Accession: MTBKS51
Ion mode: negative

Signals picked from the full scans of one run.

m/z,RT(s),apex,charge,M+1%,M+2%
400.004,96,1.7e1,-,-,-
103.920,96,9.1e0,-,-,-
815.039,97,4.3e1,-,-,-
773.003,97,2.7e1,-,-,-
540.903,97,2.0e1,-,-,-
248.852,97,3.8e1,-,-,-
1152.024,97,1.6e1,-,-,-
833.040,98,3.7e1,-,-,-
372.050,98,2.8e1,-,-,-
410.945,98,2.7e1,-,-,-
247.842,98,2.5e1,-,-,-
807.926,98,1.4e1,-,-,-
607.914,98,2.1e1,-,-,-
867.964,98,1.9e1,-,-,-
168.895,98,1.6e1,-,-,-
1189.053,98,1.0e1,-,-,-
839.961,98,6.1e0,-,-,-
345.910,99,3.1e1,-,-,-
837.954,99,1.2e1,-,-,-
508.919,99,2.4e1,-,-,-
774.983,99,1.8e1,-,-,-
241.010,99,1.7e1,-,-,-
538.928,99,1.5e1,-,-,-
209.895,99,1.0e1,-,-,-
811.985,99,6.7e0,-,-,-
195.036,100,3.8e1,-,-,-
247.846,100,2.9e1,-,-,-
346.830,100,1.7e1,-,-,-
145.053,100,1.0e1,-,-,-
1164.086,100,1.4e1,-,-,-
168.892,100,1.4e1,-,-,-
505.937,100,9.1e0,-,-,-
840.966,100,4.1e0,-,-,-
1161.039,101,4.5e1,-,-,-
511.993,101,4.3e1,-,-,-
759.028,101,3.6e1,-,-,-
290.989,101,3.5e1,-,-,-
241.004,101,1.8e1,-,-,-
116.020,101,4.1e1,-,-,-
1129.029,101,3.6e1,-,-,-
637.103,101,2.2e1,-,-,-
775.008,101,1.7e1,-,-,-
146.033,101,1.6e1,-,-,-
661.050,101,1.4e1,-,-,-
1100.092,101,1.1e1,-,-,-
622.997,101,6.1e0,-,-,-
428.964,102,3.1e1,-,-,-
667.119,102,2.1e1,-,-,-
115.005,102,1.7e1,-,-,-
276.987,102,1.3e1,-,-,-
1182.022,102,1.2e1,-,-,-
520.087,102,6.1e0,-,-,-
195.039,102,4.2e1,-,-,-
789.045,102,2.2e1,-,-,-
196.961,102,2.1e1,-,-,-
363.033,102,1.4e1,-,-,-
899.963,102,1.3e1,-,-,-
803.997,102,1.0e1,-,-,-
1165.020,102,9.0e0,-,-,-
210.909,102,7.1e0,-,-,-
1187.067,102,5.1e0,-,-,-
1162.039,103,4.2e1,-,-,-
742.045,103,2.4e1,-,-,-
438.997,103,1.8e1,-,-,-
798.004,103,1.6e1,-,-,-
804.994,103,1.3e1,-,-,-
637.933,103,1.2e1,-,-,-
329.933,103,6.1e0,-,-,-
720.039,103,3.6e1,-,-,-
797.994,103,2.0e1,-,-,-
196.956,103,1.8e1,-,-,-
381.909,103,1.0e1,-,-,-
177.910,103,8.1e0,-,-,-
816.059,104,3.7e1,-,-,-
345.916,104,3.4e1,-,-,-
392.045,104,3.3e1,-,-,-
101.019,104,8.1e0,-,-,-
777.091,105,3.3e1,-,-,-
135.973,105,3.2e1,-,-,-
452.954,105,1.7e1,-,-,-
247.841,105,2.6e1,-,-,-
913.287,106,2.8e1,-,-,-
152.898,106,2.1e1,-,-,-
620.028,106,1.1e1,-,-,-
116.929,107,1.7e1,-,-,-
126.951,107,9.1e0,-,-,-
188.058,108,1.2e1,-,-,-
128.038,109,1.9e1,-,-,-
688.031,109,4.1e0,-,-,-
612.147,110,3.1e1,-,-,-
422.087,110,7.1e0,-,-,-
579.014,110,4.1e0,-,-,-
103.918,110,6.1e0,-,-,-
1208.364,111,9.1e0,-,-,-
352.014,112,4.3e1,-,-,-
468.100,112,3.5e1,-,-,-
620.039,112,1.1e1,-,-,-
178.044,112,3.0e0,-,-,-
178.977,112,3.0e0,-,-,-
383.118,112,1.9e1,-,-,-
116.931,112,1.6e1,-,-,-
764.236,113,2.6e1,-,-,-
428.146,113,2.2e1,-,-,-
636.114,113,9.1e0,-,-,-
1177.341,113,7.1e0,-,-,-
306.076,114,4.5e1,-,-,-
309.125,114,2.8e1,-,-,-
480.056,114,8.1e0,-,-,-
344.044,114,3.0e1,-,-,-
272.096,114,1.7e1,-,-,-
631.189,114,1.5e1,-,-,-
668.093,114,1.1e1,-,-,-
747.063,115,6.7e0,-,-,-
426.033,116,6.1e0,-,-,-
911.250,116,1.2e1,-,-,-
566.063,117,7.9e0,-,-,-
134.869,117,5.1e0,-,-,-
178.053,118,3.9e1,-,-,-
340.113,118,3.0e1,-,-,-
496.132,118,4.1e0,-,-,-
245.054,118,3.0e0,-,-,-
183.020,118,1.7e1,-,-,-
130.089,119,2.8e1,-,-,-
1007.290,119,2.6e1,-,-,-
128.043,119,5.1e0,-,-,-
698.125,120,5.1e0,-,-,-
102.953,120,1.0e1,-,-,-
115.922,120,7.1e0,-,-,-
454.063,121,2.5e1,-,-,-
648.222,121,1.8e1,-,-,-
146.938,121,8.1e0,-,-,-
745.181,121,6.1e0,-,-,-
435.043,121,4.6e0,-,-,-
116.933,122,1.7e1,-,-,-
152.896,122,1.3e1,-,-,-
113.027,122,9.1e0,-,-,-
1079.333,122,9.1e0,-,-,-
926.810,122,4.1e0,-,-,-
103.919,123,1.3e1,-,-,-
125.031,123,6.1e0,-,-,-
130.088,124,3.4e1,-,-,-
568.087,124,1.3e1,-,-,-
102.950,124,1.0e1,-,-,-
1385.404,124,9.7e0,-,-,-
1313.421,124,9.1e0,2,140,-
112.989,125,4.1e0,-,-,-
613.155,125,1.6e1,-,-,-
1773.055,125,6.1e0,-,-,-
612.153,126,2.5e1,-,-,-
341.104,126,1.0e1,-,-,-
1619.509,126,6.1e0,-,-,-
145.931,126,3.0e0,-,-,-
118.989,126,3.0e0,-,-,-
306.090,127,8.2e0,-,-,-
436.033,128,1.7e1,-,-,-
161.047,128,1.3e1,-,-,-
1538.946,128,7.7e0,-,-,-
115.922,128,5.1e0,-,-,-
1466.988,128,4.1e0,-,-,-
118.989,128,3.0e0,-,-,-
534.106,130,1.8e1,-,-,-
664.057,130,9.4e0,-,-,-
102.948,131,2.0e1,-,-,-
620.011,132,6.1e0,-,-,-
396.036,132,2.1e1,-,-,-
119.035,136,1.5e1,-,-,-
1516.175,136,3.7e1,1,114,-
101.023,136,2.8e1,-,-,-
583.052,136,2.8e1,-,-,-
787.046,136,2.6e1,-,-,-
243.013,136,2.5e1,-,-,-
844.086,136,2.2e1,-,-,-
1613.159,136,1.6e1,-,-,-
1292.301,136,1.2e1,-,-,-
791.154,137,3.7e1,-,-,-
176.004,137,3.7e1,-,-,-
192.000,137,3.5e1,-,-,-
849.016,137,3.3e1,-,-,-
128.934,137,3.0e1,-,-,-
1122.154,137,2.9e1,-,-,-
535.105,137,2.8e1,-,-,-
870.108,137,2.8e1,-,-,-
322.959,137,2.5e1,-,-,-
1917.175,137,2.4e1,-,-,-
1255.041,137,2.1e1,-,-,-
346.825,137,1.8e1,-,-,-
1167.055,137,1.7e1,-,-,-
1185.081,138,2.1e1,-,-,-
621.899,138,1.4e1,-,-,-
163.065,138,3.4e1,-,-,-
418.056,138,3.0e1,-,-,-
392.031,139,1.3e1,-,-,-
803.021,139,4.0e1,-,-,-
720.052,139,3.6e1,-,-,-
345.917,139,3.0e1,-,-,-
689.098,139,2.7e1,-,-,-
179.887,139,1.6e1,-,-,-
556.004,140,3.5e1,-,-,-
358.029,140,2.1e1,-,-,-
388.047,140,2.7e1,-,-,-
